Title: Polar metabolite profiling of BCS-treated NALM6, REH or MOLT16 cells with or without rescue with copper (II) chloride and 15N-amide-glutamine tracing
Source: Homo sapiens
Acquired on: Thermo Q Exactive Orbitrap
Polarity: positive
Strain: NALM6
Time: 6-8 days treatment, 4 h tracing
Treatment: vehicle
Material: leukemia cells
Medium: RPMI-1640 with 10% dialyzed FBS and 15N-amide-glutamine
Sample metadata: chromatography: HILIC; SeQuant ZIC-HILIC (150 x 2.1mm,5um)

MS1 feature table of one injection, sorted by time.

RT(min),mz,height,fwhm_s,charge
11.90,146.045,1.0e5,17,-
11.90,419.080,1.0e5,15,-
11.90,437.091,1.0e5,17,-
11.90,445.039,1.0e5,11,-
11.90,149.082,9.6e4,6,-
11.90,226.034,9.2e4,11,-
11.90,153.077,9.2e4,6,-
11.90,172.024,9.1e4,21,-
11.90,355.097,6.8e4,20,-
11.90,616.159,6.1e4,14,-
11.93,99.079,2.5e5,6,-
11.93,99.075,2.4e5,6,-
11.93,132.066,2.2e5,18,-
11.93,99.055,2.0e5,9,-
11.93,132.077,1.5e5,9,-
11.93,100.063,1.2e5,6,-
11.93,122.081,1.0e5,27,-
11.93,131.053,7.4e4,12,-
11.95,154.990,1.5e5,11,-
11.95,117.114,5.9e4,15,-
11.98,147.029,5.2e5,17,-
11.98,593.080,1.1e5,12,-
11.98,454.096,9.9e4,11,-
11.98,193.009,8.4e4,20,-
11.98,465.032,7.6e4,12,-
12.00,247.055,6.8e5,15,1
12.00,253.103,6.0e5,27,1
12.00,206.066,5.0e5,6,-
12.00,278.086,4.7e5,6,-
12.00,126.055,4.4e5,27,-
12.00,144.066,4.3e5,26,-
12.00,277.102,4.2e5,12,1
12.00,283.076,3.8e5,21,-
12.00,258.109,3.6e5,6,-
12.00,231.097,3.3e5,9,-
12.00,123.041,3.2e5,12,-
12.00,352.086,3.1e5,24,1
12.00,160.061,3.0e5,17,-
12.00,321.091,2.7e5,11,-
12.00,246.000,2.5e5,21,-
12.00,319.076,2.5e5,17,-
12.00,388.047,2.4e5,12,-
12.00,195.025,2.2e5,11,-
12.00,223.092,2.2e5,12,-
12.00,249.107,2.0e5,11,-
12.00,131.047,2.0e5,6,-
12.00,746.096,1.9e5,14,1
12.00,207.061,1.8e5,24,-
12.00,192.051,1.8e5,30,-
12.00,248.076,1.8e5,12,-
12.00,211.019,1.8e5,20,-
12.00,338.070,1.7e5,17,-
12.00,255.008,1.7e5,15,-
12.00,185.092,1.4e5,11,-
12.00,232.081,1.4e5,11,-
12.00,363.053,1.3e5,14,-
12.00,259.092,1.3e5,12,-
12.00,296.096,1.2e5,11,-
12.00,156.991,1.2e5,14,-
12.00,360.052,1.2e5,15,-
12.00,203.150,1.2e5,15,-
12.00,304.065,1.2e5,12,-
12.00,303.081,1.2e5,14,-
12.00,275.087,1.1e5,12,-
12.00,487.028,1.0e5,17,-
12.00,260.076,9.8e4,11,-
12.00,358.096,9.7e4,15,-
12.00,213.087,9.2e4,9,-
12.00,257.076,9.1e4,11,-
12.00,289.055,8.6e4,8,-
12.00,259.055,8.5e4,24,-
12.00,228.975,8.1e4,12,-
12.00,324.091,8.1e4,9,-
12.00,344.058,7.9e4,12,-
12.00,590.089,7.9e4,15,-
12.00,340.086,7.7e4,20,-
12.00,531.966,7.4e4,15,-
12.00,293.097,7.1e4,20,-
12.00,140.986,6.8e4,11,-
12.00,277.065,6.6e4,15,-
12.00,337.086,6.6e4,30,-
12.00,82.014,6.1e4,18,-
12.00,414.005,6.0e4,15,-
12.00,195.077,6.0e4,26,-
12.08,249.071,4.7e5,14,-
12.08,245.076,4.2e5,14,-
12.08,271.053,1.3e5,11,-
12.08,376.086,5.9e4,24,-
12.08,285.069,5.9e4,15,-
12.10,277.031,6.5e4,9,-
12.13,85.076,6.1e4,27,-
12.13,166.109,5.9e4,9,-
12.15,259.020,1.6e5,18,-
12.15,716.980,5.9e4,11,-
12.20,226.075,1.2e5,26,-
12.20,987.962,6.6e4,8,-
12.20,739.960,6.4e4,12,-
12.23,524.970,4.4e5,6,1
12.23,122.097,4.4e5,15,1
12.23,231.061,4.0e5,44,-
